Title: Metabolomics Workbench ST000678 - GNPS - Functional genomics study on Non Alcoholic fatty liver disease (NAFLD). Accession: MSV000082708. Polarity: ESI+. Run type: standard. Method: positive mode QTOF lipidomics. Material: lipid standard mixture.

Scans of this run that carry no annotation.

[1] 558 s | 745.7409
VERY STRONG (over 50%): m/z 745.741
STRONG (15 to 50%): m/z 88.113 641.618
MEDIUM (4 to 15%): m/z 88.076
WEAK (up to 4%): m/z 685.420

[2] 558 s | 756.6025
VERY STRONG (over 50%): m/z 756.601
STRONG (15 to 50%): m/z 337.238 696.583
WEAK (up to 4%): m/z 338.252 397.303 416.317

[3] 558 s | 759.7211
VERY STRONG (over 50%): m/z 102.092 337.246 640.661 696.567 696.619 699.589 759.725
STRONG (15 to 50%): m/z 102.130 337.229 640.627

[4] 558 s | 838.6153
VERY STRONG (over 50%): m/z 778.586 838.614
MEDIUM (4 to 15%): m/z 419.241 680.621 761.497 761.528 773.540 791.564
WEAK (up to 4%): m/z 521.260

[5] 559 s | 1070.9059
VERY STRONG (over 50%): m/z 413.265 680.612 1070.901
MEDIUM (4 to 15%): m/z 663.446

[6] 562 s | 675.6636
VERY STRONG (over 50%): m/z 640.627
MEDIUM (4 to 15%): m/z 360.351 675.662

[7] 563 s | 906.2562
VERY STRONG (over 50%): m/z 906.259
STRONG (15 to 50%): m/z 429.087
MEDIUM (4 to 15%): m/z 355.070
WEAK (up to 4%): m/z 221.085 281.051 295.103 341.018 415.036 503.107 889.235

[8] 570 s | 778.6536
VERY STRONG (over 50%): m/z 743.620 778.658
STRONG (15 to 50%): m/z 221.048 473.330
MEDIUM (4 to 15%): m/z 461.288 725.610 761.625
WEAK (up to 4%): m/z 193.017 237.047 731.590

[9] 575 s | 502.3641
VERY STRONG (over 50%): m/z 502.371
STRONG (15 to 50%): m/z 485.344
MEDIUM (4 to 15%): m/z 88.114 291.231 359.206
WEAK (up to 4%): m/z 133.085 165.088 177.113 209.118

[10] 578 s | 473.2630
VERY STRONG (over 50%): m/z 473.264
STRONG (15 to 50%): m/z 59.063 413.268
MEDIUM (4 to 15%): m/z 301.140
WEAK (up to 4%): m/z 88.115 414.258 414.277 415.288

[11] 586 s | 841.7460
VERY STRONG (over 50%): m/z 841.748
STRONG (15 to 50%): m/z 281.050 355.070 371.101 429.087 764.507
MEDIUM (4 to 15%): m/z 341.021 356.071 445.117 776.544

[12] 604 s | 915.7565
VERY STRONG (over 50%): m/z 915.763
STRONG (15 to 50%): m/z 355.070 371.100
MEDIUM (4 to 15%): m/z 281.051 341.016 356.069 372.101 429.087 430.090 445.117

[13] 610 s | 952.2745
VERY STRONG (over 50%): m/z 952.272
STRONG (15 to 50%): m/z 355.070 371.102 429.088 445.120
MEDIUM (4 to 15%): m/z 281.050 297.080 341.017 503.108 845.546

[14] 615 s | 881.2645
VERY STRONG (over 50%): m/z 881.263
STRONG (15 to 50%): m/z 577.809
MEDIUM (4 to 15%): m/z 576.807 578.816 579.824 580.824 608.861 609.868 610.877 611.882

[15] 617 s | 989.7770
VERY STRONG (over 50%): m/z 989.781
STRONG (15 to 50%): m/z 355.068 371.102
MEDIUM (4 to 15%): m/z 281.049 341.021 356.071 372.103 429.088 445.118 908.535

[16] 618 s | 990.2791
VERY STRONG (over 50%): m/z 990.280
STRONG (15 to 50%): m/z 355.067 371.102
MEDIUM (4 to 15%): m/z 281.052 341.018 356.070 429.093 445.107 905.254 908.287

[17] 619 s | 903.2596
VERY STRONG (over 50%): m/z 597.861 598.865 614.892
STRONG (15 to 50%): m/z 613.890
MEDIUM (4 to 15%): m/z 599.872

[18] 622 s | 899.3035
VERY STRONG (over 50%): m/z 899.306
STRONG (15 to 50%): m/z 595.848
MEDIUM (4 to 15%): m/z 594.844 596.854 597.859 610.873 611.882 612.884
WEAK (up to 4%): m/z 593.841 598.878

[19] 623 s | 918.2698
VERY STRONG (over 50%): m/z 613.890
STRONG (15 to 50%): m/z 612.885 614.897

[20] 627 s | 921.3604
VERY STRONG (over 50%): m/z 614.894 615.897 616.900
STRONG (15 to 50%): m/z 613.891
MEDIUM (4 to 15%): m/z 632.853 633.858 918.369
WEAK (up to 4%): m/z 611.877 612.884 617.902

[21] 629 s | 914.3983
VERY STRONG (over 50%): m/z 609.865 610.871 611.878
STRONG (15 to 50%): m/z 612.883 613.891
MEDIUM (4 to 15%): m/z 608.858

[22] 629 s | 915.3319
VERY STRONG (over 50%): m/z 915.330
STRONG (15 to 50%): m/z 610.872 611.879 612.884
MEDIUM (4 to 15%): m/z 613.890
WEAK (up to 4%): m/z 609.862 614.893

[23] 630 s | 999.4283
VERY STRONG (over 50%): m/z 999.438
STRONG (15 to 50%): m/z 613.882
MEDIUM (4 to 15%): m/z 613.870 917.245 917.294
WEAK (up to 4%): m/z 917.211

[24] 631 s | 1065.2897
VERY STRONG (over 50%): m/z 922.301 1065.276
STRONG (15 to 50%): m/z 371.093 429.081 923.309
MEDIUM (4 to 15%): m/z 281.034 356.058 357.073 372.088
WEAK (up to 4%): m/z 430.079

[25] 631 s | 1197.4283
VERY STRONG (over 50%): m/z 919.288
STRONG (15 to 50%): m/z 1197.422
MEDIUM (4 to 15%): m/z 301.150 918.270 919.364

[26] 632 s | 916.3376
VERY STRONG (over 50%): m/z 916.337
STRONG (15 to 50%): m/z 611.876 612.883
MEDIUM (4 to 15%): m/z 613.888
WEAK (up to 4%): m/z 610.871 614.893

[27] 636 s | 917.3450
VERY STRONG (over 50%): m/z 917.344
STRONG (15 to 50%): m/z 612.884 613.889
WEAK (up to 4%): m/z 611.877 614.894

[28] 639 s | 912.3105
VERY STRONG (over 50%): m/z 912.315
STRONG (15 to 50%): m/z 607.856 609.870
MEDIUM (4 to 15%): m/z 607.838 608.843 608.866 609.846 610.878 611.876 612.887

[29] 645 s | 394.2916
VERY STRONG (over 50%): m/z 116.143
STRONG (15 to 50%): m/z 150.026 151.028 394.296
MEDIUM (4 to 15%): m/z 149.021 152.028 281.156 298.914 333.965 377.315

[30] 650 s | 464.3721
VERY STRONG (over 50%): m/z 74.098 464.373
MEDIUM (4 to 15%): m/z 405.082 429.094 429.253 447.104
WEAK (up to 4%): m/z 88.112 339.345 343.017 382.295

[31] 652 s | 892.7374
VERY STRONG (over 50%): m/z 827.661 857.708 892.745
STRONG (15 to 50%): m/z 575.377 875.713
MEDIUM (4 to 15%): m/z 323.097 815.617 845.674

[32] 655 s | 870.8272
VERY STRONG (over 50%): m/z 870.829
STRONG (15 to 50%): m/z 581.540 582.544 583.547
MEDIUM (4 to 15%): m/z 580.538
WEAK (up to 4%): m/z 579.529

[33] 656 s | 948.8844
VERY STRONG (over 50%): m/z 948.899
STRONG (15 to 50%): m/z 579.540 580.536
MEDIUM (4 to 15%): m/z 100.112
WEAK (up to 4%): m/z 678.504 888.683 888.728 888.741 931.731 945.677

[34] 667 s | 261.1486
VERY STRONG (over 50%): m/z 98.975
STRONG (15 to 50%): m/z 140.001 157.031 200.928 201.025
MEDIUM (4 to 15%): m/z 200.053

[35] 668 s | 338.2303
VERY STRONG (over 50%): m/z 59.061
STRONG (15 to 50%): m/z 60.070 60.082

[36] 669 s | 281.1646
VERY STRONG (over 50%): m/z 149.023 150.026 151.027
STRONG (15 to 50%): m/z 207.090 281.164
MEDIUM (4 to 15%): m/z 205.088 206.090
WEAK (up to 4%): m/z 121.029

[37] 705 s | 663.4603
VERY STRONG (over 50%): m/z 663.451
STRONG (15 to 50%): m/z 495.265 551.329 607.390
MEDIUM (4 to 15%): m/z 439.202
WEAK (up to 4%): m/z 383.139 603.269

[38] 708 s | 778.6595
VERY STRONG (over 50%): m/z 743.619 778.656
STRONG (15 to 50%): m/z 473.327
MEDIUM (4 to 15%): m/z 221.048 725.600 761.636
WEAK (up to 4%): m/z 237.040 461.286

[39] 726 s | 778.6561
VERY STRONG (over 50%): m/z 743.617 778.658
STRONG (15 to 50%): m/z 221.048 473.328 761.636
MEDIUM (4 to 15%): m/z 461.291 725.609

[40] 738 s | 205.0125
VERY STRONG (over 50%): m/z 149.023 163.968
STRONG (15 to 50%): m/z 122.941 205.012
MEDIUM (4 to 15%): m/z 78.954 119.978 121.028 169.965 170.969 186.992

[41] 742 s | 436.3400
VERY STRONG (over 50%): m/z 436.338
STRONG (15 to 50%): m/z 149.023 377.127 391.282
MEDIUM (4 to 15%): m/z 167.034 217.053 261.042 395.090 419.326
WEAK (up to 4%): m/z 375.961
